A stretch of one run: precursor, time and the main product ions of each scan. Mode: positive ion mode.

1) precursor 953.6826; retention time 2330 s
{"mzs": [217.0564, 231.0049, 249.0455, 267.7495, 305.2202, 337.4164, 357.4290, 405.4478, 407.4456, 427.4211, 449.3765, 491.8072, 519.4327, 529.3254, 530.5640, 571.5215, 585.4703, 586.6246, 599.5242, 600.5170, 603.3406, 655.4756, 656.5804, 673.5928, 674.6242, 723.7681, 935.6884],
 "intensities": [11, 22, 100, 2, 7, 22, 3, 3, 24, 3, 7, 2, 5, 51, 3, 4, 49, 7, 38, 3, 16, 34, 5, 14, 3, 12, 3]}

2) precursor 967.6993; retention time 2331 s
{"mzs": [249.1346, 314.9718, 316.0178, 621.4583, 675.8815, 676.8735, 691.5197, 935.7394, 936.7717, 937.8728, 947.7978, 949.8212, 965.9000],
 "intensities": [3, 100, 3, 2, 10, 4, 7, 45, 22, 3, 2, 5, 3]}

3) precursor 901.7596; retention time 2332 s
{"mzs": [231.0677, 249.0807, 733.6904, 869.6540, 870.7383, 883.6199, 884.6365],
 "intensities": [3, 20, 3, 45, 19, 100, 42]}

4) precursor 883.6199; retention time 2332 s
{"mzs": [193.2067, 207.2438, 217.0283, 230.9822, 249.1406, 250.1792, 281.2704, 339.3543, 357.3492, 373.1715, 435.3897, 449.3746, 491.5116, 529.3278, 530.4089, 571.3264, 585.4003, 586.4548, 603.4245, 653.5772],
 "intensities": [2, 4, 8, 14, 100, 4, 2, 2, 13, 2, 10, 11, 5, 79, 14, 6, 57, 13, 15, 6]}

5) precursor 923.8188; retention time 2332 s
{"mzs": [270.9877, 272.0248, 289.1254, 457.4140, 458.3511, 625.5192, 626.5037, 643.5569, 675.7388, 676.8390, 677.9384, 737.9116, 755.7340, 756.8146, 757.7872, 811.8146, 812.8485, 813.8847, 829.8045, 830.8573, 891.7913, 892.8303, 893.8154, 905.8554, 906.8223, 907.8081],
 "intensities": [100, 4, 17, 21, 6, 7, 2, 3, 43, 27, 2, 4, 82, 37, 6, 42, 20, 4, 6, 2, 83, 46, 10, 50, 23, 4]}

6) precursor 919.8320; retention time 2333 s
{"mzs": [270.9536, 443.1103, 487.3918, 578.9751, 642.4985, 643.5073, 644.8773, 646.6838, 663.4695, 664.6135, 675.9440, 726.5265, 745.5685, 753.8116, 781.9659, 825.6486, 869.8862, 883.8631, 884.7209, 885.7239, 898.8813, 899.7474, 900.7930, 901.7634, 903.0005, 904.1634, 916.9029, 917.8582],
 "intensities": [3, 3, 3, 4, 10, 15, 2, 3, 8, 2, 3, 2, 5, 4, 3, 3, 2, 3, 8, 3, 4, 22, 13, 100, 7, 2, 9, 9]}

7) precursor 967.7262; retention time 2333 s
{"mzs": [315.0308, 316.0663, 341.1891, 675.6874, 676.9463, 691.6885, 935.6688, 936.6852, 937.7995, 949.6794, 965.8336],
 "intensities": [100, 3, 3, 9, 3, 5, 39, 21, 3, 3, 4]}

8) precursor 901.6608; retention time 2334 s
{"mzs": [231.1764, 249.0444, 733.7505, 869.7646, 870.7339, 883.6756, 884.7395],
 "intensities": [3, 23, 3, 48, 17, 100, 38]}

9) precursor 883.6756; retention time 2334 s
{"mzs": [217.2174, 230.9542, 249.0714, 250.1123, 338.4131, 339.3885, 355.2635, 449.5089, 529.3613, 530.4852, 571.3515, 585.3956, 586.4544, 603.5020, 604.5231, 653.5301],
 "intensities": [6, 17, 100, 2, 4, 3, 3, 9, 83, 14, 7, 47, 10, 18, 4, 6]}

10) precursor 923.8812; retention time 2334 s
{"mzs": [239.0898, 270.9920, 272.1072, 289.0536, 457.3827, 458.3505, 625.5609, 643.5236, 675.8090, 676.9012, 677.9628, 737.8320, 755.7065, 756.7836, 757.8240, 811.8262, 812.8284, 813.9399, 829.7928, 891.7596, 892.7559, 893.7910, 905.7518, 906.7773, 907.7844],
 "intensities": [2, 100, 5, 12, 19, 7, 8, 3, 46, 23, 6, 4, 82, 39, 8, 41, 22, 5, 5, 85, 36, 7, 48, 23, 6]}

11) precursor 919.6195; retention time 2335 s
{"mzs": [249.1734, 461.3438, 599.6429, 617.7067, 642.5990, 643.6480, 647.5748, 713.3471, 781.9193, 783.4719, 793.0468, 842.4377, 851.8887, 873.9005, 881.2172, 884.9648, 885.7661, 888.1587, 895.2485, 898.7460, 899.4232, 900.2997, 901.6353, 902.9353, 903.5910, 909.4002, 916.6592, 917.8743],
 "intensities": [9, 12, 12, 9, 29, 27, 7, 8, 19, 6, 10, 6, 15, 6, 9, 28, 13, 6, 17, 41, 17, 20, 97, 9, 22, 6, 100, 29]}

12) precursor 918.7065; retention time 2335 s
{"mzs": [230.9556, 248.9735, 445.4034, 592.8154, 600.7066, 611.9665, 642.5368, 679.6766, 781.8744, 848.5642, 857.6664, 883.7451, 884.6817, 885.8313, 897.6262, 898.5905, 899.6003, 900.8306, 901.8354, 915.8042, 916.7300],
 "intensities": [3, 6, 2, 3, 4, 3, 15, 2, 2, 2, 2, 11, 2, 3, 25, 25, 7, 3, 5, 100, 27]}

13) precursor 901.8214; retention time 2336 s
{"mzs": [249.0576, 733.7984, 869.7390, 870.7264, 883.6904, 884.6685],
 "intensities": [22, 2, 40, 18, 100, 37]}

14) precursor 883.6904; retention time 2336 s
{"mzs": [175.1299, 197.1072, 217.1256, 231.1406, 249.1022, 339.3792, 357.4169, 435.4227, 449.4872, 529.3320, 530.3820, 571.4566, 585.4507, 586.4236, 603.3705, 604.4564, 653.1533, 653.8690],
 "intensities": [4, 2, 6, 16, 100, 3, 11, 6, 7, 89, 11, 3, 47, 13, 10, 6, 3, 4]}

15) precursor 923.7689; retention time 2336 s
{"mzs": [271.0585, 272.0851, 289.0937, 457.4315, 458.3431, 625.4634, 643.5659, 675.7728, 676.7321, 677.8358, 737.7009, 755.7315, 756.7310, 757.6296, 811.8663, 812.8521, 813.9808, 829.7858, 830.8896, 891.7661, 892.8192, 893.8645, 905.8635, 906.7582, 907.8481],
 "intensities": [100, 5, 11, 23, 5, 6, 3, 50, 25, 6, 3, 75, 35, 5, 42, 23, 5, 5, 3, 79, 36, 10, 52, 26, 7]}

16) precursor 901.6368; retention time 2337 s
{"mzs": [249.0715, 733.7451, 869.6956, 883.1563, 883.7596],
 "intensities": [18, 4, 48, 8, 100]}

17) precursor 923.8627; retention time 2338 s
{"mzs": [238.9841, 271.1672, 289.1330, 457.4918, 625.5451, 626.5303, 643.4122, 675.7608, 676.7046, 737.7143, 755.7228, 756.7838, 811.7514, 812.7596, 829.8382, 830.9970, 891.7319, 892.8079, 905.7534, 906.8168],
 "intensities": [2, 96, 12, 15, 7, 2, 3, 57, 6, 3, 88, 8, 51, 8, 5, 4, 100, 12, 45, 11]}

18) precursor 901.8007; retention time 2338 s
{"mzs": [231.0994, 249.0497, 733.6473, 869.7487, 870.8116, 883.7292, 884.6811],
 "intensities": [3, 21, 2, 43, 17, 100, 37]}

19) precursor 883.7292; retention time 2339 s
{"mzs": [217.0922, 221.1563, 223.2030, 230.9907, 249.1774, 250.1103, 319.3918, 435.4462, 436.4783, 449.5348, 491.5429, 529.3264, 530.4220, 571.5383, 585.4974, 586.5016, 603.4838, 653.6537],
 "intensities": [7, 3, 2, 16, 100, 5, 9, 9, 2, 10, 5, 98, 13, 9, 59, 15, 25, 6]}

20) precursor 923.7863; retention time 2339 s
{"mzs": [257.1170, 270.9863, 272.0611, 288.9994, 457.3825, 458.4340, 625.5000, 643.5491, 675.8688, 676.8456, 677.7537, 737.7446, 755.8214, 756.8267, 757.8541, 769.9691, 811.8284, 812.7830, 813.6799, 829.8685, 830.9783, 891.7986, 892.6926, 893.7791, 905.7839, 906.7624, 907.7570],
 "intensities": [2, 100, 6, 15, 21, 7, 7, 3, 50, 22, 5, 3, 74, 35, 7, 2, 45, 20, 6, 4, 3, 89, 39, 9, 50, 23, 8]}

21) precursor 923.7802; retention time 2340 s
{"mzs": [209.2088, 238.9350, 271.0269, 289.1679, 457.4211, 458.3619, 625.3191, 675.6945, 676.8302, 737.7856, 755.7751, 756.8237, 769.9291, 811.8956, 812.8367, 829.7884, 830.8799, 891.8228, 892.8441, 905.8870, 906.8096],
 "intensities": [3, 3, 91, 12, 22, 4, 9, 54, 11, 4, 100, 17, 2, 48, 7, 8, 2, 96, 19, 62, 10]}

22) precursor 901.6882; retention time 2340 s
{"mzs": [249.1207, 733.6674, 869.7300, 883.6158],
 "intensities": [18, 3, 43, 100]}

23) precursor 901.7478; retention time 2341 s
{"mzs": [231.0729, 249.0129, 733.7187, 869.7236, 870.7365, 883.6899, 884.7070],
 "intensities": [2, 21, 3, 42, 18, 100, 41]}

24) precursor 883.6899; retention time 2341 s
{"mzs": [193.1903, 217.0724, 231.1138, 249.1435, 337.3513, 338.4059, 355.1868, 357.3693, 435.3317, 449.5276, 491.6722, 529.3124, 530.4507, 571.4745, 585.4760, 586.5233, 603.4020, 604.3914, 653.6000],
 "intensities": [3, 6, 17, 100, 42, 4, 4, 11, 7, 7, 4, 83, 12, 3, 52, 8, 23, 2, 5]}

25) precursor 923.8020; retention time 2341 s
{"mzs": [271.0746, 272.1171, 289.0660, 457.3779, 458.4258, 625.4517, 643.5908, 675.7427, 676.8101, 677.9580, 737.7440, 755.7686, 756.8195, 757.8463, 811.7980, 812.7962, 813.8438, 829.9024, 830.8233, 891.7890, 892.7099, 893.6735, 905.7563, 906.8184, 907.7889],
 "intensities": [100, 4, 14, 18, 6, 7, 3, 46, 19, 4, 4, 77, 35, 9, 42, 22, 6, 4, 3, 80, 37, 10, 42, 22, 5]}

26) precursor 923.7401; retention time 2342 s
{"mzs": [271.0714, 289.1155, 457.5034, 625.5967, 643.4476, 675.9506, 755.7761, 811.8986, 829.7073, 891.8085, 905.8044],
 "intensities": [82, 14, 15, 6, 6, 58, 100, 47, 6, 91, 57]}

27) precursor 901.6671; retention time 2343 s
{"mzs": [231.1079, 249.1387, 733.6809, 869.5742, 883.5556],
 "intensities": [3, 15, 3, 47, 100]}

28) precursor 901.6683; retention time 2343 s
{"mzs": [231.0881, 249.0558, 733.6594, 869.7191, 870.7844, 883.6279, 884.7668],
 "intensities": [2, 23, 4, 43, 18, 100, 41]}

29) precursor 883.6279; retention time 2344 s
{"mzs": [211.2165, 217.0492, 230.9540, 249.1723, 250.1221, 281.1787, 339.3750, 435.4385, 449.4716, 529.3855, 530.5093, 571.5637, 585.4357, 586.5016, 603.4561, 604.3362, 653.7429],
 "intensities": [2, 7, 16, 100, 4, 2, 5, 7, 8, 78, 7, 3, 64, 11, 18, 5, 3]}

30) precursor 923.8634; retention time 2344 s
{"mzs": [271.0500, 272.1388, 289.0737, 457.4513, 458.3842, 625.4531, 643.5314, 675.7659, 676.7542, 677.8623, 737.8525, 755.7480, 756.8062, 757.8582, 811.8431, 812.8331, 813.7980, 829.7742, 830.8496, 891.8124, 892.8345, 893.8474, 905.8330, 906.8394, 907.7741],
 "intensities": [100, 4, 14, 23, 6, 6, 3, 53, 27, 5, 2, 81, 41, 8, 41, 24, 6, 3, 5, 85, 44, 9, 49, 22, 6]}

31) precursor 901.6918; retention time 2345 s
{"mzs": [249.1068, 733.6181, 869.6212, 883.5878],
 "intensities": [18, 2, 43, 100]}

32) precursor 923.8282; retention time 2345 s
{"mzs": [209.1493, 238.9654, 271.1085, 289.0483, 457.3813, 625.5677, 643.5706, 644.4922, 675.8386, 676.9058, 755.7808, 756.8504, 769.7158, 811.8123, 812.8032, 829.7979, 891.6968, 892.6994, 905.8040, 906.8320],
 "intensities": [2, 3, 96, 11, 19, 7, 3, 3, 68, 8, 100, 16, 3, 46, 10, 4, 97, 15, 44, 10]}

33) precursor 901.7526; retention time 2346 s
{"mzs": [249.0882, 733.6949, 869.7272, 870.7338, 883.6128, 884.6387],
 "intensities": [20, 3, 44, 19, 100, 43]}

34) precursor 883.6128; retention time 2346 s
{"mzs": [193.0975, 197.1402, 211.0372, 217.0096, 231.0772, 249.0280, 250.0660, 337.3640, 357.3798, 435.3825, 449.4092, 450.5487, 529.3792, 530.4896, 571.4824, 585.5158, 586.5496, 603.3385, 604.4311, 653.4614],
 "intensities": [2, 2, 3, 5, 14, 100, 3, 34, 9, 9, 12, 3, 71, 17, 4, 58, 16, 21, 4, 3]}

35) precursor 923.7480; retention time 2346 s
{"mzs": [257.1557, 271.0771, 272.0459, 289.1591, 457.3973, 458.5115, 625.5573, 643.4940, 675.8278, 676.7155, 677.8438, 737.7154, 755.8105, 756.7810, 757.8067, 811.7705, 812.7997, 813.9766, 829.7389, 830.8391, 891.6710, 892.7383, 893.7686, 905.7232, 906.8301, 907.8954],
 "intensities": [2, 100, 2, 16, 23, 5, 5, 3, 50, 20, 6, 3, 79, 43, 8, 39, 21, 3, 4, 3, 84, 39, 12, 50, 27, 4]}

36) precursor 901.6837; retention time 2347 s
{"mzs": [248.9355, 733.5974, 869.6651, 883.6965],
 "intensities": [15, 3, 40, 100]}

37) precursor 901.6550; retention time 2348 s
{"mzs": [249.1142, 733.6823, 869.6636, 883.7366],
 "intensities": [14, 3, 42, 100]}

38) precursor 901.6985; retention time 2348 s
{"mzs": [249.0734, 733.7134, 869.7321, 870.7704, 883.7234, 884.7808],
 "intensities": [20, 3, 41, 17, 100, 38]}

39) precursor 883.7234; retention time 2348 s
{"mzs": [179.0893, 216.9301, 231.0748, 249.1426, 357.3772, 435.4106, 449.4336, 529.3636, 530.5079, 585.4830, 586.5371, 603.4305, 604.4955, 635.5084, 653.6218, 851.6979],
 "intensities": [3, 6, 16, 100, 7, 9, 8, 72, 12, 44, 11, 21, 4, 3, 4, 3]}

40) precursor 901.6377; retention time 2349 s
{"mzs": [230.9926, 249.1093, 733.7007, 869.7058, 883.6548],
 "intensities": [2, 17, 5, 43, 100]}

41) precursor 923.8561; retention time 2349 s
{"mzs": [209.1040, 271.0585, 272.0616, 289.0445, 457.4478, 458.4552, 625.4924, 643.5246, 675.8749, 676.8505, 677.8406, 737.8056, 755.8205, 756.8392, 757.9005, 811.8090, 812.7333, 813.7396, 829.8499, 891.7283, 892.7256, 893.7839, 905.7266, 906.7564, 907.8317],
 "intensities": [3, 100, 5, 12, 20, 3, 5, 3, 49, 21, 5, 2, 74, 34, 6, 46, 17, 5, 5, 83, 36, 10, 44, 26, 8]}

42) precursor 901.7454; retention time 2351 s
{"mzs": [249.0491, 733.6556, 869.6929, 870.8022, 883.6155, 884.6953],
 "intensities": [22, 3, 42, 18, 100, 41]}

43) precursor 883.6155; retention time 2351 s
{"mzs": [217.0894, 231.0045, 249.0621, 338.4183, 339.2866, 355.2916, 356.7631, 435.2582, 449.5090, 529.3846, 530.4216, 571.4186, 585.4061, 586.4332, 603.5347, 653.3005, 654.0452],
 "intensities": [5, 16, 100, 4, 6, 3, 2, 4, 8, 72, 14, 5, 49, 11, 28, 3, 3]}

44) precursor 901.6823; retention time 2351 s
{"mzs": [249.1153, 733.7886, 869.7829, 883.7129],
 "intensities": [17, 3, 44, 100]}

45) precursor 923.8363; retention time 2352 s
{"mzs": [209.1241, 271.0866, 272.0425, 289.0715, 457.3886, 458.4415, 625.5127, 675.7603, 676.8915, 677.9229, 737.6782, 755.8195, 756.7961, 757.8461, 811.8401, 812.7805, 813.8050, 829.7033, 891.7651, 892.8118, 893.7288, 905.8260, 906.7601, 907.8674],
 "intensities": [2, 100, 4, 16, 21, 3, 6, 49, 21, 5, 3, 79, 39, 7, 41, 22, 5, 4, 87, 45, 9, 49, 25, 3]}

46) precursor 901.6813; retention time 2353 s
{"mzs": [249.0842, 733.7595, 869.7130, 883.6758],
 "intensities": [15, 2, 39, 100]}

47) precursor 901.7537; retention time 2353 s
{"mzs": [231.0860, 249.0970, 733.7875, 869.6487, 870.7027, 883.6389, 884.5859],
 "intensities": [2, 21, 3, 42, 18, 100, 38]}

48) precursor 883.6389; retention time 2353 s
{"mzs": [193.1965, 197.0424, 217.0807, 231.0503, 249.0275, 250.1302, 319.3038, 339.2726, 357.2871, 373.3557, 435.4631, 436.3220, 449.4624, 529.4194, 530.4157, 571.3619, 585.4185, 586.4734, 603.4969, 604.3517, 635.6249, 654.2104],
 "intensities": [4, 3, 5, 16, 100, 3, 9, 5, 6, 2, 5, 3, 10, 77, 12, 4, 71, 13, 17, 4, 2, 2]}

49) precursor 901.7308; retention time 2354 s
{"mzs": [230.9820, 249.0786, 733.7739, 869.6511, 870.7702, 883.6594, 884.6824],
 "intensities": [3, 17, 4, 53, 2, 100, 3]}

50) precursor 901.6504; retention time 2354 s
{"mzs": [231.1397, 248.9899, 733.6911, 869.6936, 883.6436],
 "intensities": [2, 16, 3, 43, 100]}

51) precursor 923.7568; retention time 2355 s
{"mzs": [238.9630, 271.0825, 289.1851, 457.5369, 625.5897, 643.5155, 675.8670, 737.7196, 755.8405, 811.7838, 829.9791, 891.6789, 905.7879],
 "intensities": [2, 75, 10, 16, 6, 3, 54, 4, 100, 36, 6, 95, 53]}

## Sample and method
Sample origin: Natrarchaeobius chitinivorans
MS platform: LTQ XL
Study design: Intact polar lipids of halo(alkali)philic archaea from hypersaline lakes were profiled, one run per strain. The design is a survey of lipid composition across species, with no experimental treatment.
Setting: hypersaline lake isolate
Material: archaeal biomass lipid extract
Project: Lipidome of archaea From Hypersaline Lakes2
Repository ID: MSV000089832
